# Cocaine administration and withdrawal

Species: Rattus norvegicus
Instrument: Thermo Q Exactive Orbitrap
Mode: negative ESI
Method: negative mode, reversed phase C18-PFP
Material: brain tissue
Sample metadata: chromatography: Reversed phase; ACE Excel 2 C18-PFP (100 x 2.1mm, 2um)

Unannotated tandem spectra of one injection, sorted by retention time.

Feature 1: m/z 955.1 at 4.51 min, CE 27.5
[937.7, 100]
[928.5, 31]
[931.3, 23]
[937.1, 22]
[933.7, 21]
[923.0, 6]
[929.3, 6]
[940.0, 4]
[924.4, 3]
[934.6, 2]

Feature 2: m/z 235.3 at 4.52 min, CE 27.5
[78.9, 100]
[220.2, 27]
[190.9, 17]
[217.1, 7]
[194.9, 6]
[192.2, 5]
[165.9, 5]
[214.9, 3]
[218.0, 3]
[163.6, 3]
[172.8, 2]
[193.0, 2]

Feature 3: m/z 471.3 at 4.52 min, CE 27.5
[453.2, 100]
[454.2, 23]
[426.3, 11]
[343.2, 8]
[427.3, 7]
[428.4, 5]
[452.2, 5]
[399.0, 5]
[382.3, 4]
[356.5, 4]
[295.3, 4]
[447.3, 3]
[367.1, 3]
[454.9, 3]
[378.1, 3]
[195.2, 3]
[438.4, 2]
[443.1, 2]
[413.5, 2]
[424.9, 2]
[249.0, 2]
[346.4, 2]

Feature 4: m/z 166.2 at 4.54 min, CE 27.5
[148.9, 100]
[157.2, 65]
[123.0, 48]
[166.0, 45]
[137.1, 30]
[120.9, 30]
[122.3, 25]
[149.9, 13]
[139.0, 9]
[136.2, 9]
[151.1, 8]
[138.1, 7]
[127.3, 7]
[117.5, 4]
[59.0, 4]
[96.5, 4]
[148.1, 3]
[60.8, 3]
[133.6, 3]
[147.1, 3]

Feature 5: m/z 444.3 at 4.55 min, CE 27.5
[426.3, 100]
[400.2, 93]
[146.0, 45]
[128.0, 33]
[314.3, 30]
[315.3, 28]
[401.3, 22]
[225.1, 21]
[427.2, 21]
[271.3, 20]
[181.1, 7]
[272.3, 6]
[316.2, 6]
[425.3, 5]
[383.4, 4]
[382.3, 4]
[356.4, 4]
[351.3, 3]
[147.0, 3]
[338.8, 3]
[194.1, 3]
[411.3, 3]
[282.3, 2]
[278.4, 2]
[296.4, 2]
[297.4, 2]

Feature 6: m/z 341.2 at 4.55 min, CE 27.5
[223.0, 100]
[297.2, 19]
[298.2, 17]
[323.2, 5]
[241.2, 3]
[250.1, 2]
[230.8, 2]

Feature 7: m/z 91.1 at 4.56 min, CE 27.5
[91.0, 100]
[70.9, 8]
[59.0, 6]
[89.0, 3]

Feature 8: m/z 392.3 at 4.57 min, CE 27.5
[348.1, 100]
[274.2, 37]
[318.1, 24]
[349.4, 18]
[275.2, 5]
[319.2, 3]
[292.1, 3]

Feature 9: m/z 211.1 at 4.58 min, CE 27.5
[154.1, 100]
[167.0, 46]

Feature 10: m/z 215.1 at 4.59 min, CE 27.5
[169.0, 100]
[197.2, 13]
[170.2, 9]
[113.1, 9]
[195.1, 7]
[171.1, 6]
[179.1, 5]
[215.3, 4]
[85.1, 4]

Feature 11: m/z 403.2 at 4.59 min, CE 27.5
[223.2, 100]
[178.8, 17]
[142.9, 16]
[224.2, 16]
[385.2, 13]
[334.9, 11]
[131.0, 11]
[359.3, 10]
[358.2, 8]
[222.1, 8]
[297.1, 8]
[284.1, 7]
[302.5, 6]
[118.9, 5]
[329.2, 5]
[376.3, 5]
[295.5, 4]
[403.0, 4]
[386.1, 4]
[341.1, 4]
[124.9, 3]
[301.2, 3]
[357.4, 3]
[342.0, 3]
[334.0, 3]
[160.8, 3]
[235.2, 2]
[283.3, 2]

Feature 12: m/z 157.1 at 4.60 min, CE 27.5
[157.0, 100]
[113.0, 1]

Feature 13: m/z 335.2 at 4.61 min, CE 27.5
[295.0, 100]
[275.2, 26]
[317.3, 24]
[291.2, 12]
[316.2, 9]
[273.2, 8]
[290.2, 7]
[215.1, 6]
[276.3, 5]
[187.1, 5]
[257.3, 5]
[299.0, 5]
[305.5, 4]
[261.3, 4]
[306.1, 4]
[274.2, 3]
[296.1, 3]
[101.1, 3]
[292.2, 3]
[287.4, 3]
[217.2, 3]
[272.1, 2]
[313.5, 2]
[318.2, 2]
[320.1, 2]
[252.0, 2]

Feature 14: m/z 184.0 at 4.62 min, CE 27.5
[139.0, 100]
[89.0, 71]
[165.0, 49]
[109.1, 26]
[140.0, 21]
[166.1, 14]
[121.2, 13]
[125.0, 12]
[97.0, 11]
[110.9, 10]
[154.5, 7]
[167.0, 6]
[123.1, 6]
[56.8, 5]
[91.9, 5]
[137.1, 5]
[119.7, 4]
[150.9, 4]
[93.0, 3]
[141.0, 3]
[112.9, 3]
[155.2, 2]
[153.1, 2]
[119.0, 2]
[115.0, 2]

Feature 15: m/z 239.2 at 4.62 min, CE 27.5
[221.1, 100]
[129.1, 77]
[195.2, 6]
[83.1, 4]
[177.2, 4]
[222.2, 4]
[155.1, 3]
[137.0, 3]
[223.1, 3]
[111.0, 2]

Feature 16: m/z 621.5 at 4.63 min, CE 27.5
[535.4, 100]
[559.5, 62]
[603.4, 49]
[536.4, 32]
[560.5, 20]
[604.5, 15]
[577.2, 4]

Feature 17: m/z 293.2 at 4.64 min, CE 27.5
[236.1, 100]
[221.1, 25]

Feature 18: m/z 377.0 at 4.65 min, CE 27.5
[314.9, 100]
[358.8, 9]
[293.2, 5]

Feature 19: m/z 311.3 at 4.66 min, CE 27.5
[249.2, 100]
[293.2, 35]
[250.2, 9]
[294.2, 5]

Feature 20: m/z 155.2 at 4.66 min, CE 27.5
[155.2, 100]
[137.1, 9]
[127.0, 8]
[111.0, 4]
[146.1, 2]
[112.1, 1]
[110.0, 1]
[71.0, 1]
[135.9, 1]
[128.1, 1]
[101.1, 1]
[125.0, 1]
[126.0, 1]
[115.1, 1]
[114.1, 1]
[99.0, 1]
[122.9, 1]
[113.0, 1]
[123.9, 1]

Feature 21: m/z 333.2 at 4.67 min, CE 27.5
[287.3, 100]
[285.2, 55]
[288.2, 18]
[286.3, 12]
[205.2, 9]
[315.2, 6]
[283.2, 5]
[203.1, 4]
[217.1, 3]
[259.2, 3]
[314.3, 3]

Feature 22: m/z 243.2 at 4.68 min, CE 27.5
[125.0, 100]
[169.0, 23]

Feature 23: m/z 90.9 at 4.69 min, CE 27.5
[90.9, 100]
[59.0, 5]
[71.0, 5]
[89.0, 3]

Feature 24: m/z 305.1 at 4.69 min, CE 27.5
[277.1, 100]
[278.1, 17]
[261.1, 4]
[249.1, 4]
[263.1, 4]
[251.1, 3]
[250.0, 3]
[305.1, 3]

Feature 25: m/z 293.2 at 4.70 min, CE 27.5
[236.0, 100]
[193.0, 39]
[249.1, 34]
[221.1, 33]
[194.1, 3]

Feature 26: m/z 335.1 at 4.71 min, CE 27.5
[273.2, 100]
[317.2, 74]
[291.3, 22]
[274.3, 17]
[318.3, 12]
[295.0, 11]
[299.3, 6]
[292.3, 5]
[271.2, 4]

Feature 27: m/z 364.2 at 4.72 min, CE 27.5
[320.2, 100]
[246.1, 100]
[290.3, 12]
[319.0, 12]
[321.2, 9]
[247.2, 9]
[264.1, 3]

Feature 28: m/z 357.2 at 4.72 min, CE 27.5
[314.3, 100]
[313.5, 25]
[339.2, 18]
[312.4, 7]
[295.1, 4]
[340.3, 3]
[297.3, 3]
[294.2, 3]
[311.3, 3]
[315.2, 2]

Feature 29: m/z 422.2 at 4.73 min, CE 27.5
[316.1, 100]
[256.2, 47]
[124.0, 38]
[232.0, 24]
[203.1, 22]
[317.2, 19]
[404.3, 9]
[151.0, 7]
[257.0, 5]
[406.4, 5]
[378.5, 5]
[407.3, 5]
[403.2, 4]
[314.3, 4]
[392.0, 4]
[377.0, 4]
[405.3, 3]
[233.1, 3]
[229.2, 3]
[394.3, 3]
[230.9, 3]
[364.2, 3]
[389.0, 2]

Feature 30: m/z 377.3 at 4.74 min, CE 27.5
[297.3, 100]
[335.0, 25]
[315.2, 17]
[273.0, 13]
[298.3, 12]
[333.1, 10]
[358.1, 7]
[314.6, 7]
[359.2, 7]
[353.1, 6]
[360.3, 6]
[332.2, 5]
[337.9, 4]
[334.2, 4]
[345.2, 3]
[303.4, 3]
[127.9, 3]
[182.0, 2]

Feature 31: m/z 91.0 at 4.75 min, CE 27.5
[91.0, 100]
[70.9, 5]
[88.9, 5]
[59.1, 5]

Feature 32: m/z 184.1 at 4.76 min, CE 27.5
[139.0, 100]
[89.0, 48]
[165.0, 46]
[141.1, 22]
[68.9, 19]
[155.1, 19]
[109.1, 15]
[100.9, 11]
[167.0, 11]
[103.0, 11]
[139.8, 10]
[153.0, 10]
[125.0, 8]
[56.9, 8]
[157.2, 8]
[91.9, 7]
[124.0, 7]
[166.3, 6]
[144.9, 5]
[123.3, 5]
[167.9, 4]
[156.0, 4]
[137.0, 4]
[72.2, 4]
[93.1, 3]
[73.1, 3]
[135.3, 3]
[110.9, 2]

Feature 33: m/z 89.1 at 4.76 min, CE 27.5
[88.9, 100]

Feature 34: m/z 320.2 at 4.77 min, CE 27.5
[276.2, 100]
[277.3, 11]

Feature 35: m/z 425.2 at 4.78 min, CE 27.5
[381.2, 100]
[382.2, 26]

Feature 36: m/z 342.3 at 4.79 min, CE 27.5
[247.1, 100]
[248.1, 17]
[182.0, 4]
[228.0, 3]

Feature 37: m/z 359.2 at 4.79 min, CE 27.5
[297.3, 100]
[315.2, 63]
[341.2, 40]
[298.2, 17]
[316.3, 13]
[342.2, 11]
[271.3, 9]
[281.2, 7]
[203.2, 5]
[323.2, 5]
[217.2, 3]

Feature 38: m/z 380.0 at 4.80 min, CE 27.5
[348.0, 100]

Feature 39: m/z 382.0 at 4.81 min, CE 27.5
[350.0, 100]
[349.0, 28]
[348.2, 4]

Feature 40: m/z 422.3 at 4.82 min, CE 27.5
[316.1, 100]
[256.1, 26]
[123.8, 24]
[317.2, 14]
[232.0, 14]
[203.0, 6]
[151.0, 4]
[257.2, 4]
[406.3, 3]
[231.3, 2]
[407.3, 2]

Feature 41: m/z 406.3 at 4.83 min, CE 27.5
[362.2, 100]
[288.1, 36]
[332.1, 25]
[363.3, 8]
[306.1, 3]
[289.2, 3]

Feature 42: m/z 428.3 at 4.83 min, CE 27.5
[354.1, 100]
[265.2, 42]
[384.4, 26]
[409.3, 7]
[385.4, 7]
[266.3, 7]
[327.2, 5]
[325.2, 3]
[326.5, 2]
[410.1, 2]
[411.4, 2]
[383.3, 2]
[321.2, 2]
[328.1, 2]
[382.3, 2]

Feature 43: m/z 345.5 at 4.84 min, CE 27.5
[281.4, 100]
[282.4, 61]
[280.4, 54]
[325.5, 36]
[326.5, 20]
[324.4, 15]
[283.4, 8]
[271.2, 7]
[313.2, 3]
[327.5, 3]

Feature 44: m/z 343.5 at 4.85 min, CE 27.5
[280.4, 100]
[279.3, 82]
[281.4, 51]
[324.4, 30]
[278.4, 30]
[323.5, 27]
[325.4, 21]
[322.4, 9]
[294.1, 4]
[299.1, 3]

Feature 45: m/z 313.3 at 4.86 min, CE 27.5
[251.3, 100]
[295.2, 35]
[252.2, 9]
[296.2, 5]

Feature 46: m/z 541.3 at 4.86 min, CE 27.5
[379.3, 100]
[380.3, 26]
[497.2, 11]
[428.3, 8]
[508.0, 7]
[496.3, 4]
[427.4, 4]
[461.3, 4]
[522.8, 4]
[509.0, 3]
[523.5, 3]
[481.1, 3]
[439.3, 2]
[495.4, 2]
[421.3, 2]
[514.2, 2]
[425.8, 2]
[469.9, 2]
[422.4, 2]

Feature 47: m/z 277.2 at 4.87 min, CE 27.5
[233.2, 100]
[205.1, 48]
[234.1, 13]
[221.1, 7]
[206.2, 5]

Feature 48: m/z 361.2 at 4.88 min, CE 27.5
[299.2, 100]
[343.2, 40]
[317.2, 23]
[300.3, 19]
[344.3, 10]
[318.3, 5]
[325.2, 3]
[297.2, 2]

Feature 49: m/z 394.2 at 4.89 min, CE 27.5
[376.2, 100]
[265.2, 63]
[127.9, 34]
[350.3, 23]
[377.2, 4]
[266.3, 2]

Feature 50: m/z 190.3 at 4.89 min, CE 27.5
[190.2, 100]
[189.4, 11]

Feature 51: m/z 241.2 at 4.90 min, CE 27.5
[129.0, 100]
[223.1, 74]
[111.0, 8]
[224.2, 6]
[195.2, 5]
[197.2, 4]
[130.1, 4]
[83.0, 4]
[221.1, 4]
[85.0, 3]
